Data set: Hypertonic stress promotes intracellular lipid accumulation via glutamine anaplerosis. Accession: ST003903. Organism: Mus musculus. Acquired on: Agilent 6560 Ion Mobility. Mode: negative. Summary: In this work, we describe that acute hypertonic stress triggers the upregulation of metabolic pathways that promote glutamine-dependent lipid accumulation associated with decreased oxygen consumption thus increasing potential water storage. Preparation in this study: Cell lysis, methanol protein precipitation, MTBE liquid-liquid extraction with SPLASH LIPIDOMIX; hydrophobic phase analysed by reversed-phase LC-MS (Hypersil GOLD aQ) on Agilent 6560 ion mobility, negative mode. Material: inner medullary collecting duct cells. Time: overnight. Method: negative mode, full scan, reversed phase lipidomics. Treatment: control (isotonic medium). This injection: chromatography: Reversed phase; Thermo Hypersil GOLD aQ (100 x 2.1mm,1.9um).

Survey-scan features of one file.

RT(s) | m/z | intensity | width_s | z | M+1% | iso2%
771 | 1484.0387 | 1.2e4 | 9 | 1 | 98 | 50
772 | 1527.1414 | 2.1e4 | 10 | 1 | 98 | -
772 | 1428.0991 | 9.5e3 | 20 | 1 | 60 | -
773 | 795.5892 | 1.8e4 | 12 | - | - | -
773 | 1469.0853 | 1.5e4 | 10 | - | - | -
773 | 1554.1978 | 1.5e4 | 7 | - | - | -
773 | 1433.0705 | 1.3e4 | 7 | 1 | 91 | 52
773 | 1487.1266 | 1.1e4 | 8 | 1 | 91 | -
773 | 1618.1922 | 1.1e4 | 12 | 1 | 89 | 57
773 | 833.5738 | 9.1e3 | 9 | 1 | 77 | -
773 | 1525.0892 | 8.0e3 | 38 | - | - | -
773 | 1584.1784 | 8.0e3 | 6 | - | - | -
773 | 1539.1353 | 1.3e4 | 18 | - | - | -
774 | 1611.0859 | 1.8e4 | 12 | 1 | 93 | -
774 | 1495.1106 | 1.3e4 | 32 | - | - | -
774 | 1586.0772 | 1.3e4 | 8 | - | - | -
774 | 1464.0635 | 1.0e4 | 13 | 1 | 87 | -
774 | 1438.0553 | 9.3e3 | 10 | 1 | 114 | -
774 | 1459.0868 | 8.2e3 | 6 | 1 | 86 | -
774 | 1637.1043 | 7.9e3 | 11 | 1 | 94 | -
775 | 1631.1844 | 1.2e4 | 6 | 1 | 117 | -
775 | 1396.0173 | 7.9e3 | 5 | 1 | 90 | -
776 | 1569.1638 | 1.5e4 | 10 | - | - | -
776 | 1422.0331 | 9.8e3 | 6 | 1 | 91 | -
777 | 929.5361 | 1.7e4 | 9 | 1 | 62 | -
777 | 1613.1071 | 1.5e4 | 18 | - | - | -
777 | 663.6244 | 1.5e4 | 11 | - | - | -
777 | 1491.0904 | 1.2e4 | 16 | - | - | -
777 | 858.5410 | 1.0e4 | 11 | - | - | -
778 | 1516.1094 | 1.9e4 | 16 | 1 | 97 | -
778 | 1542.1211 | 1.4e4 | 23 | - | - | -
778 | 1584.1503 | 1.2e4 | 11 | 1 | 97 | 79
778 | 819.5632 | 1.0e4 | 12 | - | - | -
778 | 1624.1612 | 8.2e3 | 14 | 1 | 81 | -
778 | 859.5553 | 8.1e3 | 13 | - | - | -
779 | 1570.1535 | 1.5e4 | 13 | 1 | 81 | -
779 | 1558.1386 | 1.4e4 | 13 | - | - | -
779 | 1528.1153 | 1.3e4 | 8 | - | - | -
779 | 1629.1180 | 1.2e4 | 16 | - | - | -
779 | 1451.0964 | 1.2e4 | 14 | - | - | -
779 | 1450.0619 | 1.1e4 | 7 | - | - | -
779 | 819.5378 | 1.1e4 | 6 | - | - | -
779 | 1588.1030 | 8.1e3 | 7 | - | - | -
780 | 1606.1679 | 1.7e4 | 6 | 1 | 115 | 74
780 | 1440.0744 | 1.6e4 | 13 | 1 | 95 | -
780 | 1633.1821 | 1.2e4 | 10 | 1 | 64 | -
780 | 1496.1050 | 1.2e4 | 14 | 1 | 74 | -
780 | 401.0066 | 7.9e3 | 9 | - | - | -
781 | 661.6126 | 2.2e4 | 22 | 1 | 45 | -
781 | 906.5874 | 2.1e4 | 10 | 1 | 58 | -
781 | 1554.1276 | 1.4e4 | 10 | - | - | -
781 | 1596.1513 | 1.3e4 | 12 | 1 | 93 | -
782 | 1466.0890 | 1.8e4 | 20 | 1 | 102 | 107
782 | 1288.0545 | 1.3e4 | 5 | 1 | 82 | -
782 | 1489.1455 | 1.2e4 | 8 | 1 | 88 | -
782 | 1262.0405 | 1.1e4 | 4 | 1 | 94 | -
782 | 612.5204 | 9.6e3 | 5 | 2 | 58 | -
782 | 1335.1117 | 8.9e3 | 5 | - | - | -
782 | 1622.1656 | 8.9e3 | 9 | 1 | 98 | -
782 | 226.9967 | 8.3e3 | 6 | - | - | -
782 | 673.0352 | 7.6e3 | 23 | - | - | -
782 | 413.0122 | 7.6e3 | 30 | - | - | -
783 | 1531.1443 | 2.1e4 | 11 | 1 | 66 | -
783 | 1442.0892 | 2.0e4 | 12 | 1 | 79 | 44
783 | 144.9919 | 1.1e4 | 10 | - | - | -
783 | 1470.0938 | 9.0e3 | 21 | - | - | -
783 | 323.0094 | 7.9e3 | 24 | - | - | -
783 | 363.0084 | 7.5e3 | 29 | - | - | -
784 | 1516.1588 | 1.5e4 | 14 | - | - | -
784 | 594.5105 | 1.2e4 | 7 | - | - | -
784 | 1300.0741 | 1.1e4 | 6 | 1 | 85 | -
784 | 1452.0977 | 1.0e4 | 16 | 1 | 96 | -
785 | 1546.1366 | 2.1e4 | 22 | 1 | 81 | -
785 | 1454.1095 | 2.0e4 | 12 | 1 | 78 | 49
785 | 1416.0764 | 1.4e4 | 16 | 1 | 85 | 70
785 | 1521.1201 | 1.2e4 | 34 | - | - | -
785 | 1390.0626 | 1.2e4 | 9 | 1 | 91 | -
785 | 547.0231 | 8.4e3 | 25 | - | - | -
786 | 713.5144 | 1.7e4 | 12 | - | - | -
786 | 1655.1309 | 1.5e4 | 21 | 1 | 103 | 64
786 | 1681.1546 | 1.4e4 | 9 | 1 | 101 | -
786 | 883.5960 | 1.1e4 | 8 | - | - | -
786 | 1642.1676 | 1.0e4 | 6 | - | - | -
787 | 1579.1136 | 2.2e4 | 9 | 1 | 95 | -
787 | 1671.1366 | 1.8e4 | 7 | 1 | 101 | 75
787 | 1603.1139 | 1.6e4 | 8 | 1 | 87 | -
787 | 1458.0873 | 1.5e4 | 21 | 1 | 77 | 49
787 | 1630.1218 | 1.3e4 | 14 | 1 | 142 | -
787 | 850.5929 | 1.2e4 | 13 | - | - | -
787 | 1588.0911 | 1.1e4 | 5 | 1 | 96 | -
787 | 1562.0780 | 7.6e3 | 4 | 1 | 129 | -
788 | 1697.1529 | 1.2e4 | 8 | 1 | 105 | -
788 | 808.5117 | 1.1e4 | 17 | - | - | -
788 | 777.0427 | 7.7e3 | 12 | - | - | -
789 | 1637.0997 | 1.3e4 | 7 | 1 | 95 | -
789 | 791.0431 | 7.6e3 | 10 | - | - | -
790 | 649.6117 | 1.5e4 | 24 | 1 | 47 | -
790 | 914.6433 | 1.2e4 | 6 | - | - | -
790 | 474.2852 | 8.7e3 | 6 | - | - | -
790 | 705.6389 | 8.3e3 | 31 | - | - | -
790 | 723.6480 | 8.2e3 | 16 | - | - | -
790 | 565.0276 | 8.2e3 | 21 | - | - | -
790 | 699.0398 | 7.9e3 | 8 | - | - | -
790 | 775.0453 | 7.6e3 | 24 | - | - | -
791 | 835.5895 | 2.0e4 | 9 | - | - | -
791 | 593.4083 | 1.6e4 | 21 | 1 | 48 | -
791 | 693.6361 | 1.4e4 | 13 | 1 | 50 | -
791 | 319.0028 | 9.6e3 | 24 | - | - | -
791 | 705.0396 | 8.8e3 | 15 | - | - | -
791 | 487.0189 | 8.7e3 | 25 | - | - | -
791 | 399.0088 | 8.4e3 | 24 | - | - | -
791 | 505.0178 | 8.3e3 | 23 | - | - | -
791 | 473.0132 | 8.0e3 | 21 | - | - | -
791 | 725.0387 | 7.9e3 | 14 | - | - | -
791 | 325.1849 | 7.7e3 | 37 | - | - | -
791 | 777.6898 | 7.6e3 | 25 | - | - | -
791 | 711.0388 | 7.6e3 | 24 | - | - | -
792 | 605.5864 | 1.9e4 | 10 | 1 | 43 | -
792 | 679.6220 | 1.7e4 | 29 | 1 | 54 | -
792 | 817.0476 | 7.9e3 | 12 | - | - | -
792 | 641.0330 | 7.6e3 | 49 | - | - | -
792 | 357.0025 | 7.6e3 | 4 | - | - | -
792 | 751.0443 | 7.6e3 | 13 | - | - | -
793 | 858.5889 | 1.8e4 | 10 | 1 | 67 | -
793 | 437.0173 | 7.9e3 | 29 | - | - | -
793 | 1419.0943 | 7.9e3 | 11 | - | - | -
793 | 307.0024 | 7.7e3 | 22 | - | - | -
793 | 852.6009 | 7.5e3 | 8 | - | - | -
794 | 1462.8748 | 1.6e4 | 6 | 1 | 77 | -
794 | 824.5625 | 1.5e4 | 30 | - | - | -
795 | 1602.1495 | 1.2e4 | 5 | 1 | 110 | 68
795 | 1533.1553 | 1.0e4 | 4 | - | - | -
796 | 1588.1504 | 1.5e4 | 6 | 1 | 84 | -
796 | 1647.1405 | 1.2e4 | 7 | 1 | 89 | -
796 | 1558.1740 | 9.9e3 | 11 | 1 | 57 | -
797 | 846.5481 | 1.8e4 | 9 | - | - | -
797 | 860.5917 | 1.3e4 | 7 | - | - | -
797 | 1642.1834 | 1.0e4 | 7 | - | - | -
798 | 690.5070 | 2.2e4 | 9 | 1 | 45 | -
798 | 1513.1231 | 1.9e4 | 9 | 1 | 60 | 30
798 | 886.6059 | 1.7e4 | 8 | - | - | -
798 | 795.5565 | 1.7e4 | 15 | - | - | -
798 | 796.5493 | 1.4e4 | 11 | - | - | -
799 | 1632.1343 | 1.8e4 | 12 | 1 | 103 | 58
799 | 1597.1247 | 9.9e3 | 12 | - | - | -
800 | 194.8346 | 1.3e4 | 7 | - | - | -
800 | 195.0866 | 9.7e3 | 6 | - | - | -
801 | 194.5825 | 1.4e4 | 7 | - | - | -
801 | 173.1850 | 1.0e4 | 5 | - | - | -
801 | 172.9437 | 9.9e3 | 5 | - | - | -
802 | 201.4129 | 1.2e4 | 8 | - | - | -
802 | 179.4811 | 1.1e4 | 7 | - | - | -
802 | 201.6681 | 7.7e3 | 7 | - | - | -
802 | 179.7257 | 7.7e3 | 6 | - | - | -
803 | 201.1577 | 1.2e4 | 8 | - | - | -
803 | 179.2368 | 1.1e4 | 7 | - | - | -
803 | 239.0591 | 1.0e4 | 5 | - | - | -
803 | 178.9930 | 8.7e3 | 8 | - | - | -
803 | 185.6135 | 7.6e3 | 9 | - | - | -
804 | 784.5108 | 1.9e4 | 14 | 1 | 55 | -
804 | 1493.0840 | 9.8e3 | 6 | - | - | -
804 | 185.8614 | 8.0e3 | 7 | - | - | -
804 | 1570.1122 | 8.0e3 | 8 | 1 | 91 | -
804 | 1447.1057 | 7.7e3 | 6 | 1 | 73 | -
805 | 772.5841 | 1.2e4 | 5 | - | - | -
805 | 638.5367 | 1.2e4 | 6 | 1 | 47 | -
805 | 1658.1522 | 1.1e4 | 11 | 1 | 106 | 60
806 | 635.5967 | 1.3e4 | 30 | 1 | 44 | -
806 | 176.9979 | 1.1e4 | 7 | - | - | -
806 | 1488.1065 | 8.9e3 | 14 | 1 | 50 | -
806 | 1677.1753 | 8.5e3 | 6 | - | - | -
806 | 785.5770 | 8.5e3 | 16 | - | - | -
806 | 162.9825 | 8.2e3 | 22 | - | - | -
807 | 1494.1002 | 1.4e4 | 37 | - | - | -
807 | 827.6214 | 1.3e4 | 8 | 1 | 57 | -
807 | 173.0451 | 1.1e4 | 16 | - | - | -
808 | 1326.0714 | 2.1e4 | 11 | - | - | -
808 | 1250.0404 | 7.5e3 | 7 | 1 | 78 | -
809 | 106.4757 | 9.5e3 | 7 | - | - | -
809 | 106.6753 | 8.7e3 | 6 | - | - | -
810 | 1314.0894 | 2.2e4 | 11 | 1 | 99 | 48
810 | 593.5275 | 8.9e3 | 10 | - | - | -
811 | 1102.0481 | 1.3e4 | 7 | 1 | 82 | -
811 | 117.0188 | 8.3e3 | 13 | - | - | -
812 | 1390.1247 | 1.5e4 | 11 | 1 | 106 | 106
812 | 834.7541 | 1.2e4 | 8 | 1 | 63 | -
812 | 1252.0540 | 1.2e4 | 9 | 1 | 83 | -
812 | 594.5208 | 8.2e3 | 8 | - | - | -
812 | 1240.0524 | 8.0e3 | 8 | 1 | 80 | -
813 | 860.7699 | 1.3e4 | 8 | 1 | 67 | 43
813 | 624.5215 | 1.0e4 | 12 | 1 | 44 | -
814 | 1344.0817 | 2.0e4 | 7 | 1 | 97 | 59
814 | 772.5530 | 1.7e4 | 12 | 1 | 48 | -
814 | 755.5473 | 1.5e4 | 6 | - | - | -
814 | 1416.1375 | 1.4e4 | 9 | 1 | 92 | 49
814 | 1110.0356 | 1.4e4 | 14 | 1 | 79 | -
814 | 1441.1047 | 1.0e4 | 11 | 1 | 94 | 63
814 | 688.5260 | 8.4e3 | 17 | - | - | -
814 | 145.0501 | 7.7e3 | 13 | - | - | -
815 | 1484.1058 | 1.7e4 | 10 | 1 | 98 | -
